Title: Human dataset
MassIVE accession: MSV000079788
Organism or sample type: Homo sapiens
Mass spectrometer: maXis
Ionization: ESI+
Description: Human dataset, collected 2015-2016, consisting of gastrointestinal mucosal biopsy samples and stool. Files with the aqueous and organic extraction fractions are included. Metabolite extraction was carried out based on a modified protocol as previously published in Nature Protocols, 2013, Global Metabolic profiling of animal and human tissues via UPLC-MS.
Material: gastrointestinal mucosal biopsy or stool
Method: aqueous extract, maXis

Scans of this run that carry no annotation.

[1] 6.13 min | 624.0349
ProductMz  height
331.9532  2
351.9593  1
393.9699  3
413.9749  3
415.9711  2
455.9877  3
475.9930  3
477.9885  6
540.0048  13
541.0069  2
558.0157  4
622.0295  100
624.0327  2

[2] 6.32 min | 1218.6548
ProductMz  height
120.0826  15
130.0665  25
132.0790  21
133.0603  15
136.0757  18
141.1023  14
159.0905  100
160.0933  19
173.1293  14
244.0908  21
250.1166  25
262.1021  14
278.1119  39
505.2385  15

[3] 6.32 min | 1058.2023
ProductMz  height
120.0810  61
129.1025  100
187.1101  43
187.1463  44
191.1181  32
226.0806  32
228.1700  56
233.1666  35
244.0914  47
314.1704  35
342.1649  58
411.1873  40
430.2005  35
524.2673  34

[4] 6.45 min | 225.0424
ProductMz  height
133.0141  5
151.0253  7
162.9703  5
169.0363  5
190.9999  48
192.0014  15
192.9980  12
196.9728  7
207.0309  47
208.0336  22
209.0113  63
210.0112  23
211.0077  23
225.0418  100

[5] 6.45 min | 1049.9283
ProductMz  height
120.0797  28
129.1034  22
159.0916  45
165.1002  20
244.1057  44
263.1008  33
424.1995  51
425.2021  29
426.2013  21
452.1914  100
453.1915  26
565.2727  64
566.2832  25
694.3159  27

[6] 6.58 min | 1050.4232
ProductMz  height
120.0796  56
129.1030  30
136.0743  34
159.0897  74
226.1182  34
244.1066  59
247.0740  35
281.1100  48
412.1519  35
424.1978  79
452.1908  100
453.1915  46
537.2750  50
565.2758  53

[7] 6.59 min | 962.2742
ProductMz  height
120.0808  48
129.1012  100
136.0739  54
197.1019  48
199.1064  73
225.0969  80
226.1169  48
226.1553  43
227.1026  71
237.1250  42
356.1442  45
373.1868  38
380.1479  64
500.2734  57

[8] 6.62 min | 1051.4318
ProductMz  height
129.1030  100
136.0733  30
159.0907  29
167.0836  42
199.1049  32
212.1067  29
221.0910  27
244.1046  28
244.1604  27
412.1537  39
424.1931  87
425.2067  29
452.1926  32
631.2341  26

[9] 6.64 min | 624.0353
ProductMz  height
331.9526  3
351.9603  1
393.9692  3
413.9752  2
415.9718  2
455.9863  3
475.9924  3
477.9878  6
540.0056  12
541.0078  2
558.0156  4
622.0294  100
624.0319  2

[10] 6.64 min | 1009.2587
ProductMz  height
120.0810  100
129.1016  78
201.1236  29
216.0965  45
242.1498  24
259.1055  54
277.1179  27
420.6953  25
716.4445  27
716.9434  32
773.4884  27
824.0085  45
840.3864  32
889.0320  25

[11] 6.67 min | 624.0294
ProductMz  height
331.9529  1
351.9579  1
393.9677  3
413.9745  2
415.9691  1
455.9843  2
475.9901  3
477.9856  5
540.0029  12
541.0051  2
558.0142  4
622.0264  100
624.0299  2

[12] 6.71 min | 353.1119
ProductMz  height
111.9987  6
121.0041  6
130.0090  12
139.0143  6
149.0224  18
167.9954  25
177.0010  32
186.0060  45
195.0118  100
204.0164  36
209.0262  8
214.0372  5
223.0423  14
225.0416  5

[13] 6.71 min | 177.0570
ProductMz  height
93.0342  4
121.0295  31
122.0325  4
149.0246  100
150.0274  11
151.0292  1

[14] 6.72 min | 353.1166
ProductMz  height
102.9948  6
112.0002  6
121.0049  8
130.0106  10
139.0157  6
149.0244  19
167.9975  19
177.0029  26
186.0081  51
195.0140  100
204.0190  38
209.0290  8
223.0445  14
251.0232  5

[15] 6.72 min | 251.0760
ProductMz  height
121.0294  16
130.0118  8
139.0154  7
148.9695  6
149.0236  100
150.0271  16
160.9679  6
166.9786  10
178.9793  9
193.9943  9
195.0144  8
203.0008  6
220.9544  8
238.9610  6

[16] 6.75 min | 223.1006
ProductMz  height
93.0356  2
121.0317  25
122.0347  2
149.0285  100
150.0300  26
151.0311  2
177.0582  1

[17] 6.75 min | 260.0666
ProductMz  height
112.0003  19
121.0071  32
130.0123  49
139.0162  21
149.0254  64
150.0273  12
168.0007  19
172.0125  14
177.0047  20
181.0211  11
186.0107  54
195.0166  100
204.0211  26
225.0468  15

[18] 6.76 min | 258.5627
ProductMz  height
105.0341  21
121.0305  16
133.9820  15
147.9625  12
149.0266  100
149.9809  14
150.0303  12
150.9806  12
167.0402  10
193.9921  9
195.0167  9
204.9718  13
220.9937  9
239.0047  12

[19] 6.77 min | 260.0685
ProductMz  height
93.9913  12
102.9966  18
112.0019  13
121.0083  18
130.0120  33
139.0178  23
149.0273  62
168.0012  18
177.0061  19
181.0187  14
186.0114  39
195.0164  100
204.0225  28
225.0503  10

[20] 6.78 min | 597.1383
ProductMz  height
149.0271  5
225.0527  4
233.0173  7
251.0278  13
269.0376  12
281.0565  50
282.0632  12
287.0484  4
299.0678  100
300.0691  9
317.0786  24
318.0821  4
375.0468  4
393.0552  22

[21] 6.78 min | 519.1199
ProductMz  height
189.0248  27
207.0364  48
225.0475  47
233.0172  32
243.0603  30
251.0283  50
252.0332  20
269.0402  62
270.0423  19
297.0266  21
299.0239  41
315.0375  100
317.0359  30
333.0501  35

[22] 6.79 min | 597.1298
ProductMz  height
207.0347  7
233.0139  14
243.0555  5
251.0245  14
269.0346  19
281.0518  58
282.0556  16
283.0565  5
299.0627  100
300.0655  19
317.0729  32
318.0744  7
375.0411  6
393.0500  14

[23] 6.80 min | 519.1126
ProductMz  height
149.0260  25
189.0236  24
207.0356  27
225.0448  56
233.0140  48
243.0563  27
251.0249  59
269.0345  85
287.0447  28
297.0231  33
315.0331  100
316.0352  22
317.0309  22
333.0457  41

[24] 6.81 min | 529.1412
ProductMz  height
149.0252  23
177.0544  11
189.0253  16
207.0345  27
233.0123  47
243.0563  14
251.0249  41
252.0266  13
269.0365  48
287.0463  10
307.0506  77
308.0547  10
325.0614  100
326.0651  18

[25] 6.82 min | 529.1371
ProductMz  height
149.0241  16
177.0542  13
189.0220  12
207.0329  27
225.0430  21
233.0106  24
251.0210  51
269.0320  36
270.0363  14
287.0418  12
307.0475  80
308.0496  12
325.0576  100
326.0555  16

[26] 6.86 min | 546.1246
ProductMz  height
149.0223  76
177.0553  39
189.0220  25
225.0058  24
233.0128  54
243.0559  22
251.0235  42
269.0316  53
279.0280  39
287.0417  19
323.0174  28
324.0356  79
342.0484  100
343.0547  25

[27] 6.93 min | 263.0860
ProductMz  height
102.9944  21
111.9994  18
121.0295  13
130.0095  48
139.0158  23
149.0229  38
172.0081  17
177.0021  38
181.0141  14
186.0057  30
189.0222  15
195.0119  100
204.0160  35
204.9802  13

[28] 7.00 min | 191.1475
ProductMz  height
102.9939  18
121.0055  42
130.0102  52
139.0179  25
140.0137  21
145.0014  19
148.9413  14
149.0258  100
160.9951  13
163.0066  14
163.1253  14
179.0037  26
181.0133  16
189.0250  12

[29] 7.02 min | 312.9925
ProductMz  height
106.0364  14
116.0012  13
141.0010  12
149.0243  100
150.0734  14
160.0050  14
177.0539  13
195.0130  15
207.0325  16
218.0191  18
225.0455  14
236.9507  13
256.9332  12
311.0771  14

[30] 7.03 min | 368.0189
ProductMz  height
100.9670  8
105.0403  9
149.0242  100
149.9814  8
155.0702  9
159.9799  10
177.0573  12
192.9753  8
225.0396  9
236.9888  9
239.0175  8
265.9369  8
281.1537  8
325.0564  8

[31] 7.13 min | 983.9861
ProductMz  height
120.0809  32
129.1018  100
130.0644  19
136.0777  29
155.0820  23
159.0904  52
169.1332  28
201.1257  21
243.1344  23
249.1224  18
345.1505  18
385.1657  22
386.1950  17
617.3025  19

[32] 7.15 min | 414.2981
ProductMz  height
149.0237  39
177.0578  19
189.0208  17
207.0321  48
225.0433  20
233.0081  18
234.0084  15
245.0737  22
251.0230  31
269.0341  41
281.0499  30
299.0589  100
300.0628  19
317.0732  50

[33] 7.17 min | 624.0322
ProductMz  height
269.9357  1
331.9523  2
351.9584  2
393.9695  3
413.9745  2
415.9722  2
455.9857  3
475.9929  3
477.9886  5
540.0049  12
541.0061  1
558.0165  4
622.0292  100
624.0327  2

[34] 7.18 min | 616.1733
ProductMz  height
113.9881  7
130.1119  8
189.0426  7
275.0259  7
285.9882  7
320.0895  8
395.0085  8
455.4545  7
498.1483  9
499.8853  7
555.1666  7
557.1581  39
558.1681  14
616.1751  100

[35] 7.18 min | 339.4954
ProductMz  height
53.9076  16
93.0678  13
121.0246  13
149.0233  100
177.0050  15
177.0588  19
181.0208  12
207.0343  18
218.9312  12
225.0438  12
244.0603  21
271.1694  13
317.1942  12
319.1904  13

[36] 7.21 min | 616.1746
ProductMz  height
129.1010  4
158.9620  4
212.0191  3
245.0773  5
359.0257  4
395.1190  3
498.1551  6
498.2689  3
557.1622  41
558.1636  15
559.1702  5
560.1859  5
614.1776  10
616.1744  100

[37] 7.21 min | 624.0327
ProductMz  height
289.9410  1
331.9538  2
351.9583  1
393.9699  4
413.9748  2
415.9723  2
455.9865  3
475.9926  3
477.9882  6
540.0042  13
541.0078  2
558.0146  4
622.0297  100
624.0314  2

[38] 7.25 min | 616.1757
ProductMz  height
149.0196  2
343.9397  1
484.1339  2
498.1504  4
499.1547  2
543.1344  3
555.1675  4
556.1668  3
557.1613  45
558.1655  16
559.1689  2
614.1812  6
614.2498  2
616.1749  100

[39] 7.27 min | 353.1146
ProductMz  height
121.0028  13
132.1139  14
139.0148  18
149.0220  65
172.0107  18
177.0019  25
177.0567  20
181.0168  18
186.0060  50
187.0066  13
195.0124  100
204.0179  59
222.9909  17
251.0155  18

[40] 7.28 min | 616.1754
ProductMz  height
422.2150  1
497.1389  1
498.1482  5
499.1501  1
512.1591  1
544.1470  2
555.1651  4
556.1651  1
557.1610  50
558.1653  17
559.1685  4
560.1691  1
614.1801  8
616.1753  100

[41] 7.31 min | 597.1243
ProductMz  height
225.0441  8
269.0341  16
281.0490  37
282.0439  8
288.1234  8
299.0581  100
300.0622  9
317.0688  29
318.0649  15
345.1462  8
375.0363  13
393.0485  13
458.0118  9
518.2784  10

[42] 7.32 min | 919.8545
ProductMz  height
120.0799  100
129.1016  44
136.0748  69
159.0891  28
171.1124  27
183.1495  26
201.1217  25
227.0643  26
233.1632  34
242.1537  28
244.0954  27
270.1843  28
314.1125  25
355.2339  34

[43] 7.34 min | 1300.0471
ProductMz  height
129.1024  63
136.0760  100
183.1449  43
185.1269  54
204.1311  51
235.0215  40
249.1187  42
317.2203  36
326.1702  53
522.1290  47
794.3994  46
1020.5610  46
1021.5738  45
1092.6079  37

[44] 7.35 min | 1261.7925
ProductMz  height
120.0801  38
204.1331  82
314.1169  43
315.1254  43
326.1701  100
454.2287  59
631.3372  42
741.3190  53
794.4026  68
795.4052  46
907.4882  64
1020.5695  57
1021.5703  38
1091.6047  68

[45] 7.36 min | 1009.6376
ProductMz  height
120.0808  100
129.1024  60
136.0754  83
183.1492  81
204.1327  47
244.0925  67
314.1154  51
315.1286  76
326.1706  85
631.3385  37
794.4026  80
795.4048  38
907.4878  50
908.4834  39

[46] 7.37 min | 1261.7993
ProductMz  height
129.1026  34
183.1480  42
204.1336  69
314.1145  80
315.1281  47
326.1698  100
454.2277  53
525.2658  48
631.3395  49
741.3237  42
794.4031  93
795.4037  36
907.4871  64
1020.5709  63

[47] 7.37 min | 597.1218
ProductMz  height
129.1029  11
177.0527  12
189.0183  14
233.0122  13
243.0987  10
247.1351  11
252.1759  11
281.0498  56
282.0517  11
296.0900  12
299.0603  100
317.0705  40
393.0448  15
424.3295  11

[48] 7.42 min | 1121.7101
ProductMz  height
120.0807  79
136.0757  85
183.1481  53
204.1334  72
244.0916  49
314.1168  64
315.1284  58
326.1705  100
454.2275  58
631.3381  43
794.4032  87
907.4867  63
1020.5724  59
1091.6100  46

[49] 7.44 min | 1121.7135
ProductMz  height
120.0803  69
129.1016  47
136.0757  69
183.1491  50
204.1342  40
244.0927  61
314.1175  50
315.1274  61
326.1698  100
454.2271  47
794.4039  74
907.4857  47
1020.5709  42
1091.6056  42

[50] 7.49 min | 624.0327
ProductMz  height
289.9427  1
331.9539  2
351.9606  2
393.9689  4
413.9757  2
415.9705  2
455.9848  3
475.9920  3
477.9872  5
540.0050  12
541.0071  2
558.0151  4
622.0293  100
624.0323  2

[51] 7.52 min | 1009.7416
ProductMz  height
120.0807  100
129.1019  43
136.0750  95
157.1324  40
183.1487  40
204.1327  36
244.0926  60
315.1282  67
326.1703  85
525.2660  46
631.3407  35
794.4028  37
795.4035  37
907.4860  37

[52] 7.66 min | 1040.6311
ProductMz  height
104.0532  47
120.0795  100
129.1030  51
203.1029  34
213.0905  44
215.0853  39
219.1495  41
231.0950  33
235.1056  33
243.1328  38
302.1473  41
344.1270  46
362.1362  59
919.9821  39

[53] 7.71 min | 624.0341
ProductMz  height
289.9423  2
331.9532  2
351.9591  2
393.9700  3
413.9761  2
415.9708  2
455.9865  2
475.9933  3
477.9887  4
540.0048  12
541.0086  1
558.0161  3
622.0296  100
624.0326  3

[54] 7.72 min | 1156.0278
ProductMz  height
120.0813  100
129.1014  53
160.0786  40
205.1007  37
213.0856  35
215.0848  62
215.1366  36
233.0956  38
235.1064  38
260.1055  36
362.1355  46
604.2619  47
920.4892  41
1092.0729  48

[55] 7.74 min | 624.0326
ProductMz  height
289.9417  1
331.9541  2
351.9598  1
393.9697  3
413.9759  2
415.9712  2
455.9865  2
475.9911  3
477.9869  6
540.0051  13
541.0075  1
558.0154  5
622.0292  100
624.0326  2

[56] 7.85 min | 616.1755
ProductMz  height
112.9211  7
118.9172  6
152.0541  7
168.1045  6
226.1575  6
229.9607  6
254.0955  7
299.0594  8
498.1385  9
556.1722  8
557.1620  31
558.1671  12
614.1757  12
616.1748  100

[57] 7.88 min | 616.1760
ProductMz  height
136.0612  7
223.1661  7
328.9951  7
336.9566  7
343.0408  7
395.1625  7
412.1706  7
469.6860  8
513.1852  7
517.1691  6
524.3405  7
557.1593  35
558.1583  25
616.1752  100

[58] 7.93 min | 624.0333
ProductMz  height
331.9540  2
351.9598  2
393.9694  3
413.9756  2
415.9694  2
455.9869  2
475.9925  3
477.9893  5
540.0049  13
541.0060  1
558.0146  4
622.0294  100
624.0337  2

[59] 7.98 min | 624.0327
ProductMz  height
331.9518  2
351.9593  2
393.9700  5
413.9762  2
415.9716  3
455.9857  4
457.9816  1
475.9926  3
477.9858  6
540.0051  13
541.0070  2
558.0153  5
622.0291  100
624.0335  2

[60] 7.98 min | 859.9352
ProductMz  height
102.0562  38
120.0799  100
129.1019  51
159.0871  29
171.1125  49
189.0682  49
197.1284  28
213.1570  33
215.1021  31
219.1477  46
247.1405  45
255.0943  46
273.1054  45
386.1886  33

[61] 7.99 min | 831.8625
ProductMz  height
104.0508  27
120.0799  91
129.1006  100
159.0911  40
186.1249  28
187.0674  25
197.1257  27
201.1226  32
209.1662  24
289.1466  26
443.2228  23
527.3170  29
660.4398  23
716.4513  25

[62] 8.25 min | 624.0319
ProductMz  height
331.9521  1
351.9565  1
393.9696  3
413.9746  2
415.9706  2
455.9864  2
457.9799  1
475.9931  3
477.9881  5
540.0051  11
541.0079  2
558.0140  4
622.0291  100
624.0325  2

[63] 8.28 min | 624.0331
ProductMz  height
289.9422  1
331.9537  2
351.9578  1
393.9698  3
413.9753  2
415.9707  2
455.9859  3
475.9926  3
477.9883  4
540.0042  12
541.0067  2
558.0152  3
622.0289  100
624.0294  3

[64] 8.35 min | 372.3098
ProductMz  height
85.0433  12
120.9853  11
123.1242  13
144.1017  29
149.0178  11
162.1102  12
196.9315  11
212.8651  12
256.1656  13
271.9360  18
313.2365  33
314.2387  12
329.9713  13
372.3108  100

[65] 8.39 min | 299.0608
ProductMz  height
156.8873  17
206.9442  15
209.0123  23
248.9879  39
265.0171  40
266.0164  38
266.9961  34
268.9920  14
281.0479  25
282.0471  19
282.2778  100
283.0298  62
283.2841  22
299.0626  20

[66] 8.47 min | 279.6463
ProductMz  height
98.9826  18
104.1057  36
112.9921  21
118.9221  21
124.9996  22
130.9997  16
136.9302  46
149.0260  17
162.9450  34
172.9492  20
180.9578  21
181.9667  17
184.0722  100
192.9569  25

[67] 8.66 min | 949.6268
ProductMz  height
104.1074  11
184.0739  23
185.0782  1
258.1102  1
478.3289  5
479.3332  2
496.3408  100
497.3433  26
498.3465  5

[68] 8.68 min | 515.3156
ProductMz  height
104.1077  32
105.1106  3
146.9821  17
162.9471  3
184.0736  4
240.1021  3
313.2744  23
314.2784  3
415.2233  3
459.2497  100
460.2529  10
478.3294  7
479.3313  3
515.3137  3

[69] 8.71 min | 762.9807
ProductMz  height
104.1073  100
105.1096  9
184.0736  35
459.2477  56
460.2534  22
478.3311  19
485.7738  14
496.3427  17
515.3126  21
515.8183  16
516.3133  9
518.3230  53
519.3234  10
520.3268  8

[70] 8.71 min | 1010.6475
ProductMz  height
104.1078  36
184.0733  5
459.2492  41
460.2523  5
496.3398  7
497.3396  2
510.3588  3
515.3197  3
518.3229  100
519.3241  19
520.3309  3
762.9767  2
763.4861  2
1010.6449  2

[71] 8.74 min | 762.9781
ProductMz  height
104.1072  73
184.0765  52
313.2719  11
459.2486  100
460.2539  14
478.3312  19
485.7761  15
496.3374  21
497.3362  13
515.3117  21
516.3174  10
518.3166  84
519.3204  16
520.3293  11

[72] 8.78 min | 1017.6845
ProductMz  height
104.1061  18
105.1116  4
184.0732  100
185.0751  7
258.1098  4
459.2452  8
460.2451  5
496.3380  78
497.3421  24
518.3232  18
519.3220  10
522.3533  34
523.3557  10
1017.6876  19

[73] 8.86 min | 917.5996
ProductMz  height
266.2836  9
284.2912  7
308.2935  10
339.2895  100
340.2914  26
419.2594  11
438.2984  71
439.3006  15
462.2971  21
463.3020  10
480.3091  77
481.3117  23
482.3110  8
544.3360  7

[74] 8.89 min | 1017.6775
ProductMz  height
104.1066  28
184.0720  49
185.0730  5
478.3230  8
496.3354  100
497.3392  28
498.3410  4
504.3417  8
522.3505  96
523.3535  29
524.3546  7
544.3329  4
625.4425  3
1017.6763  21

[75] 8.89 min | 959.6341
ProductMz  height
104.1067  11
184.0715  27
185.0745  2
216.0632  1
339.2836  2
340.2914  2
480.3089  2
480.3416  3
504.3389  5
505.3416  2
522.3511  100
522.4188  2
523.3546  27
524.3558  7

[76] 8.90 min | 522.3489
ProductMz  height
104.1058  34
105.1084  2
124.9977  13
166.0597  4
184.0717  100
185.0728  12
186.0735  2
258.1048  5
339.2823  7
340.2852  2
445.2612  1
504.3339  7
505.3356  2
522.3462  25

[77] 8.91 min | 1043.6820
ProductMz  height
104.1051  13
184.0697  22
504.3329  5
505.3369  1
522.3449  100
523.3470  24
524.3499  5
536.3579  1
625.4390  1
1043.6816  11

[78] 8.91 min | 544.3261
ProductMz  height
104.1051  26
146.9786  19
176.9891  1
184.0700  5
339.2817  14
340.2873  4
361.2621  1
441.2260  3
485.2539  100
486.2562  26
487.2587  6
504.3320  2
541.8196  2
544.3249  15

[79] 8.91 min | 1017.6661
ProductMz  height
104.1047  26
184.0697  46
185.0722  4
478.3171  6
496.3284  100
497.3315  28
498.3355  5
504.3311  7
505.3365  3
522.3438  83
523.3468  26
524.3524  4
544.3227  4
1017.6639  24

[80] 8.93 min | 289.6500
ProductMz  height
104.1053  27
124.9964  52
130.9950  24
170.9072  30
184.0666  100
195.9249  26
196.9233  30
199.9288  52
214.9322  30
237.9862  34
240.0921  35
256.0010  61
258.0001  41
259.0030  43

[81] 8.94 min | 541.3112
ProductMz  height
104.1040  35
146.9767  22
176.9849  2
184.0666  10
212.0476  2
339.2796  20
441.2212  4
457.1859  3
475.2007  3
476.2021  2
485.2478  100
486.2508  10
504.3260  6
505.3317  2

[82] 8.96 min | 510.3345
ProductMz  height
104.1027  21
105.1061  2
124.9946  6
166.0562  2
184.0658  100
185.0683  5
258.0970  3
327.2777  5
337.2580  4
338.2637  1
339.2794  1
492.3257  3
493.3246  2
510.3335  16

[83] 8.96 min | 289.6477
ProductMz  height
104.1035  25
112.9865  26
124.9949  55
140.9799  21
166.0542  22
184.0658  100
196.9208  46
237.9827  19
255.9949  35
258.0000  24
258.9998  33
260.9910  19
268.9931  29
274.0007  21

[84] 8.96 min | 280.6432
ProductMz  height
104.1019  100
112.9860  50
118.9157  67
124.9945  35
136.9244  66
154.9349  47
162.9417  56
167.0827  26
180.9506  68
184.0661  100
192.9491  27
198.9597  31
210.9572  24
228.9728  60

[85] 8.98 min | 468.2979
ProductMz  height
123.0800  8
127.9681  7
128.9029  8
155.0095  14
156.0057  8
216.0567  7
245.0728  9
271.2614  11
296.2867  24
297.2889  8
327.2814  100
328.2868  23
329.2895  8
349.0283  7

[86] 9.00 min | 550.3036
ProductMz  height
104.1056  24
124.9958  18
184.0706  100
185.0738  13
186.0735  12
282.0081  16
283.9988  16
339.2748  11
355.1878  12
504.3284  21
520.2330  7
522.2420  9
522.3480  22
523.3428  7

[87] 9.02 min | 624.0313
ProductMz  height
289.9413  1
331.9528  2
351.9604  1
393.9698  3
413.9756  2
415.9709  2
455.9872  3
475.9923  3
477.9880  5
540.0046  13
541.0059  2
558.0147  4
622.0289  100
624.0329  2

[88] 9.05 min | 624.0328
ProductMz  height
269.9373  1
331.9548  2
351.9605  1
393.9689  3
413.9774  2
415.9732  2
455.9854  3
475.9913  3
477.9883  6
540.0056  11
541.0094  2
558.0156  4
622.0291  100
624.0343  2

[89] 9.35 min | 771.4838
ProductMz  height
120.0817  20
129.1023  17
137.0786  13
149.0225  13
184.0729  38
291.2357  16
328.1482  13
341.3062  13
342.3108  14
470.3925  14
608.9698  13
679.3668  13
710.7183  14
771.4865  100

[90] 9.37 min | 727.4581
ProductMz  height
110.0708  10
169.0258  10
229.1240  9
322.0235  9
330.0560  9
341.1805  9
359.4310  10
438.0115  10
479.0589  9
483.7823  9
485.3050  9
526.1810  10
622.0250  9
727.4585  100

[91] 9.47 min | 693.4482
ProductMz  height
123.1153  6
132.0749  5
184.0643  5
262.0851  6
328.9796  5
342.2926  5
418.2351  5
444.1824  5
448.2426  5
536.2223  5
546.3267  5
570.1216  5
582.2548  5
693.4483  100
